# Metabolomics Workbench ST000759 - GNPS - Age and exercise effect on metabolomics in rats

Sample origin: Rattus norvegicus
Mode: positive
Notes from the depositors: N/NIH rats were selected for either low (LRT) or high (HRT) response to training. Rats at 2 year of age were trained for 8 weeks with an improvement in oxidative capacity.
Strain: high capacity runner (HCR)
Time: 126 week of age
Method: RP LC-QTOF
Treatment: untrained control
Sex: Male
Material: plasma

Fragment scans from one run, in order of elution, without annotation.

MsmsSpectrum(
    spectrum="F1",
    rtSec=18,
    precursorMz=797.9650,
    productMz=[89.0567,133.0799,175.0881,177.1042,221.1284,239.1384,265.1527,283.1624,300.1874,309.1768,327.1871,344.2126,353.2018,371.2110,388.2372,415.2355,432.2614,459.2594,476.2845,503.2835,520.3087,547.3079,564.3331,591.3321,608.3577,652.3839,785.1578,785.4079,786.4285,786.7621,789.4136,789.6644,792.1053,792.4416,793.6702,793.9201],
    I=[29,77,8,48,17,18,12,34,9,10,47,18,9,51,26,47,29,38,27,25,24,17,19,10,14,8,9,12,31,18,21,22,100,74,30,36]
)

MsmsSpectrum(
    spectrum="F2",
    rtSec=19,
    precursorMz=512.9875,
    productMz=[87.0413,89.0574,131.0641,133.0803,155.0625,175.0877,177.1045,195.1142,221.1288,239.1374,243.1127,265.1529,283.1630,287.1368,327.1867,331.1613,371.2120,375.1849,415.2354,419.2087,459.2580,463.2321,476.2863,495.9382,496.2716,501.6129,501.9465,503.2849,507.2888],
    I=[8,38,4,60,5,5,30,10,9,14,5,4,15,6,18,7,17,7,20,6,22,6,6,56,8,95,15,14,100]
)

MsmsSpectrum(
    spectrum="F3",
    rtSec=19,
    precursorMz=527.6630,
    productMz=[87.0448,89.0613,131.0701,133.0861,155.0707,175.0958,177.1122,195.1221,221.1384,239.1492,243.1234,265.1641,283.1754,287.1504,327.2015,331.1746,371.2263,375.2015,415.2534,419.2268,432.2836,459.2808,463.2534,476.3064,503.3055,507.2798,510.9684,516.3096,520.3289,521.9847,522.3189,527.6599],
    I=[7,38,4,57,5,4,31,9,9,13,5,4,16,7,16,6,19,8,20,7,4,19,6,5,13,6,6,88,7,95,14,100]
)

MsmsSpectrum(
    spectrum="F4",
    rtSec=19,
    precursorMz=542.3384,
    productMz=[87.0454,89.0612,131.0708,133.0864,155.0703,175.0968,177.1124,195.1225,199.0969,221.1386,239.1490,243.1223,265.1644,283.1754,287.1493,309.1915,327.2013,331.1735,371.2270,375.2009,415.2540,419.2291,432.2807,459.2797,463.2549,476.3082,503.3044,507.2785,520.3350,525.3087,525.6430,530.9839,531.3185,536.6595,536.9940,542.3350],
    I=[8,41,5,67,5,5,36,10,4,11,14,5,5,18,7,4,19,7,20,7,23,7,4,22,7,7,17,6,7,46,16,85,35,97,48,100]
)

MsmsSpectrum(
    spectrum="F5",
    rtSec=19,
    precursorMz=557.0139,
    productMz=[87.0453,89.0611,131.0703,133.0865,155.0706,175.0963,177.1126,195.1232,221.1386,239.1496,243.1232,265.1649,283.1744,287.1505,309.1903,327.2018,331.1762,371.2275,375.2014,415.2536,419.2271,459.2786,463.2532,476.3049,503.3054,507.2791,520.3352,539.9841,540.3205,545.6597,545.9943,547.3326,551.3353,551.6696,557.0110],
    I=[7,34,4,54,4,5,29,7,9,11,5,5,14,5,4,16,5,16,6,19,6,19,5,6,15,6,7,36,5,77,14,9,98,22,100]
)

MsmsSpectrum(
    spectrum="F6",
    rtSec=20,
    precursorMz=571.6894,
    productMz=[87.0454,89.0609,131.0706,133.0865,155.0704,175.0972,177.1128,195.1229,221.1384,239.1498,265.1648,283.1762,287.1486,309.1925,327.2023,331.1757,371.2271,375.1998,415.2532,419.2267,459.2794,463.2532,476.3088,503.3065,507.2809,520.3312,547.3315,551.3048,554.6605,554.9936,560.3354,560.6704,564.3611,566.0109,566.3453,571.6858],
    I=[7,34,4,58,4,4,31,7,10,11,5,14,5,4,16,5,16,6,18,7,20,5,6,16,5,7,13,5,29,11,71,34,7,91,46,100]
)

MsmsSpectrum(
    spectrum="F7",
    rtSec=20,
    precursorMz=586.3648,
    productMz=[87.0454,89.0613,131.0709,133.0862,175.0969,177.1126,195.1226,221.1383,239.1485,265.1654,283.1749,287.1473,309.1910,327.2011,331.1752,371.2267,375.2027,415.2523,419.2282,432.2805,459.2801,463.2527,476.3068,503.3054,507.2803,520.3304,547.3306,551.3060,564.3589,569.3349,569.6687,575.0106,575.3447,580.6861,581.0203,586.3615],
    I=[6,29,3,49,4,27,5,8,9,5,11,4,4,14,5,14,5,17,5,5,16,5,5,14,5,6,10,5,7,22,8,59,22,83,36,100]
)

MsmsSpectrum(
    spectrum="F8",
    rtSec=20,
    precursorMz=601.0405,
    productMz=[87.0452,89.0614,133.0865,175.0977,177.1124,195.1222,221.1379,239.1502,265.1658,283.1758,327.2028,371.2260,375.2010,415.2538,419.2279,459.2784,463.2557,476.3069,503.3055,507.2796,520.3319,547.3332,551.3063,564.3580,584.0106,589.6866,590.0212,591.3599,595.3620,595.6962,601.0363],
    I=[5,22,39,4,22,4,7,6,4,8,10,12,3,12,4,13,4,5,11,4,5,9,3,5,15,50,14,5,80,23,100]
)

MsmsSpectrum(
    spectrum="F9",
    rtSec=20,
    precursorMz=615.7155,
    productMz=[87.0452,89.0612,133.0864,177.1122,221.1389,239.1488,265.1651,283.1754,327.2026,371.2272,415.2542,419.2286,432.2784,459.2796,463.2541,476.3091,503.3044,507.2805,520.3325,547.3306,551.3066,564.3598,591.3546,595.3392,598.6844,604.3605,604.6961,608.3818,610.0368,610.3709,613.7518,615.7117],
    I=[3,15,26,15,5,4,3,5,7,7,7,3,3,9,3,3,8,3,4,7,2,4,4,2,9,35,7,4,58,11,3,100]
)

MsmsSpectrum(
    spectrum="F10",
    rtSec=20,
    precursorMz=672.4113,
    productMz=[89.0611,133.0864,177.1123,239.1498,283.1749,287.1484,327.2006,331.1754,371.2271,375.2013,415.2526,655.3804,663.8935,672.4059],
    I=[7,14,7,3,4,3,4,3,3,3,3,32,70,100]
)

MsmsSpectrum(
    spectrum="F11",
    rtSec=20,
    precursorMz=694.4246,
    productMz=[89.0608,133.0860,177.1119,239.1484,283.1751,371.2268,419.2303,677.3922,685.9067,694.4181],
    I=[5,9,5,2,3,2,2,21,52,100]
)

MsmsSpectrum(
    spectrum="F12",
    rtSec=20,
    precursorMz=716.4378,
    productMz=[89.0614,133.0860,177.1113,283.1758,327.2030,371.2280,699.4032,707.9199,714.0670],
    I=[8,15,7,5,4,5,35,100,5]
)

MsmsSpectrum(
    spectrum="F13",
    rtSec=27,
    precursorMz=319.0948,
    productMz=[94.9309,136.9407,138.9379,160.9006,176.8731,176.9306,218.9455,220.9435,221.0337,236.9186,274.9109,301.1829,319.0964],
    I=[5,13,23,1,1,1,5,9,1,5,7,1,100]
)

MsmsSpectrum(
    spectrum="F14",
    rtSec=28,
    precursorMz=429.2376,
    productMz=[327.1437,331.0751,331.1710,341.1667,369.0030,369.2011],
    I=[7,9,5,7,100,8]
)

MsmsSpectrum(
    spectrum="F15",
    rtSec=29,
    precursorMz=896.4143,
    productMz=[425.1169,425.1429,453.1684,454.1711,455.1730,456.1725,481.1765,482.1742,482.2142,482.2453,510.1802,814.3103,847.4264,847.4634,866.4063,896.4260],
    I=[8,7,11,20,11,6,5,11,9,8,16,4,98,20,35,100]
)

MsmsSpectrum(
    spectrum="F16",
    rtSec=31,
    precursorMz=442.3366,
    productMz=[59.0519,117.0919,175.1332,233.1734,291.2121,292.1387,327.1901,405.9602,407.2875,425.3087,442.3380],
    I=[9,11,14,10,6,5,4,5,5,83,100]
)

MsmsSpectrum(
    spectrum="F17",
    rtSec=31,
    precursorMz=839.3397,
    productMz=[425.1354,453.1659,839.3375],
    I=[38,100,12]
)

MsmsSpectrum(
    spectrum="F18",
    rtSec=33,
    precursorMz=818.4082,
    productMz=[119.0859,281.1383,387.1809,404.2069,415.2123,432.2388,818.4110],
    I=[11,6,27,16,100,51,30]
)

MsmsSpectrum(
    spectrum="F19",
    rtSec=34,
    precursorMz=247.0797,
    productMz=[65.0413,77.0403,91.0559,97.0630,98.9749,104.9953,119.0843,133.0662,135.0813,155.0171,183.0437,187.0334,228.9982,229.1700,229.2010,247.0769],
    I=[5,4,50,2,2,4,10,9,5,23,5,6,2,3,2,100]
)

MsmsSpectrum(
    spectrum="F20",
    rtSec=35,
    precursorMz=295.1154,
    productMz=[55.0194,105.0716,133.0663,136.9350,149.0243,151.0785,203.0771,205.0854,231.2108,249.2200,277.1031,277.1516,277.2127],
    I=[5,15,100,6,31,6,7,5,5,11,17,7,47]
)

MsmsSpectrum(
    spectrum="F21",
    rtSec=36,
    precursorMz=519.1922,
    productMz=[437.1930,519.1937],
    I=[100,18]
)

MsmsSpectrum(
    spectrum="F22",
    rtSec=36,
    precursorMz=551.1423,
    productMz=[453.1673,551.1413],
    I=[100,13]
)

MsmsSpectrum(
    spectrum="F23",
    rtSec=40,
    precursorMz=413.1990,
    productMz=[85.0238,105.0684,119.0849,129.0537,133.0636,157.1046,203.1037,231.1094,232.9174,261.1079,263.0261,270.8711,279.1228,291.0228,293.0911,295.2037,352.9124,353.0241,395.1945,396.2997,396.3250,413.1971],
    I=[1,3,7,5,35,3,2,2,3,4,2,3,20,2,3,3,3,18,5,2,5,100]
)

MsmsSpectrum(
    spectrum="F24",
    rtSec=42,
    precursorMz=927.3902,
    productMz=[453.1640,513.1249,513.1797,867.3660,927.3793],
    I=[27,15,100,30,68]
)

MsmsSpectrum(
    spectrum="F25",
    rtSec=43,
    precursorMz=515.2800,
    productMz=[83.0868,100.1133,101.1144,119.0860,120.0901,135.0807,281.1385,282.1394,415.2120,416.2149,455.1677],
    I=[9,100,39,42,17,8,6,5,25,94,4]
)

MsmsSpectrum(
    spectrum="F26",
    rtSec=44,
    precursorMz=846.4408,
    productMz=[119.0863,281.1389,415.2105,432.2373,846.4388],
    I=[11,8,100,29,13]
)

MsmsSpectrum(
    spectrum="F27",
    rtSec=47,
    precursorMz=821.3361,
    productMz=[407.1405,407.1814,437.1942,453.1666],
    I=[16,11,17,100]
)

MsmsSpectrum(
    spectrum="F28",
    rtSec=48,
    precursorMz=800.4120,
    productMz=[119.0855,281.1379,313.1190,369.1819,386.2098,415.2106,432.2371,800.4106],
    I=[10,4,14,68,30,100,27,29]
)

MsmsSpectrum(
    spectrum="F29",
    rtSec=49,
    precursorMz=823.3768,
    productMz=[408.1833,409.1674,437.1929,438.1954,453.1646,454.1684,455.1688,823.3754],
    I=[6,45,100,7,18,11,21,68]
)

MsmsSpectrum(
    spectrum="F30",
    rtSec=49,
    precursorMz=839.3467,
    productMz=[423.1641,424.1608,425.1447,453.1670,454.1701,455.1680],
    I=[7,9,85,100,13,21]
)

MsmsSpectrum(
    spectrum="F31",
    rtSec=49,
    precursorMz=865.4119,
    productMz=[437.1936,451.1552,451.2089,453.1682,865.4083],
    I=[26,25,100,38,56]
)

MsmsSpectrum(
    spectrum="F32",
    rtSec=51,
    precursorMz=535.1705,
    productMz=[437.1893,453.1656,475.1480,535.1784],
    I=[8,100,21,9]
)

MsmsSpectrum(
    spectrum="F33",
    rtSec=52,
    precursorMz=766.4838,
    productMz=[119.0858,135.0802,281.1371,299.2348,317.2492,352.2811,415.2103,432.2367,453.1840,454.1664,766.4904],
    I=[12,5,9,8,13,51,100,34,5,5,82]
)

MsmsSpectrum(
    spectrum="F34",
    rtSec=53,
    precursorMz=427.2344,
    productMz=[59.0639,88.1150,89.0610,100.1173,107.0474,119.0885,216.2022,262.9825,283.1726,284.1741,307.1854,344.9868,367.0338,391.3222,409.3296,410.3178,427.2322],
    I=[23,1,1,2,1,6,1,2,7,4,1,7,2,3,3,20,100]
)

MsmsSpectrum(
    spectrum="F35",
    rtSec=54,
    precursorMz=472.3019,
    productMz=[74.0959,88.0772,88.1133,102.1299,120.0911,133.0652,251.1189,303.1584,413.2052,427.2128,437.2243,455.3491,472.3037],
    I=[2,2,45,2,2,3,2,5,2,8,3,4,100]
)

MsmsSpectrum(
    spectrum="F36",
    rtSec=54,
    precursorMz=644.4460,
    productMz=[230.2480,459.2822],
    I=[100,10]
)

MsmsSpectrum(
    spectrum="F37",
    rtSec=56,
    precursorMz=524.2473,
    productMz=[331.1303,377.0902,387.1947,395.0999,433.1487,451.1641,507.2267],
    I=[13,5,7,28,6,100,9]
)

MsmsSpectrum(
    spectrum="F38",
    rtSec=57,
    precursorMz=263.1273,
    productMz=[82.9994,95.0519,101.0097,104.9941,111.0446,133.0645,143.0190,143.0562,161.0640,203.0755,203.1143,263.1283],
    I=[40,13,49,10,7,9,23,100,9,24,59,45]
)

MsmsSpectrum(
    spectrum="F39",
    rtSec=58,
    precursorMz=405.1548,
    productMz=[59.0518,106.0713,133.0645,134.0685,175.0138,187.1100,220.1111,233.1197,293.0322,293.0470,332.1346,337.1905,346.0229,349.0962,387.7837,388.1876,396.3028,405.1600],
    I=[4,5,10,5,14,3,5,5,15,5,5,8,4,73,10,28,10,100]
)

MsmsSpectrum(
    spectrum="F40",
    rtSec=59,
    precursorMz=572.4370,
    productMz=[88.1128,89.0605,133.0850,177.1106,221.1400,229.2186,230.2462,265.1625,273.2356,279.1152,327.2075,371.2244,393.0916,409.1799,415.2528,438.1901,449.1420,490.2830,513.1912,555.3137,555.4091,561.0010,566.6915,572.4337],
    I=[1,3,5,3,2,1,1,1,1,1,1,1,1,1,13,1,1,3,1,1,13,1,1,100]
)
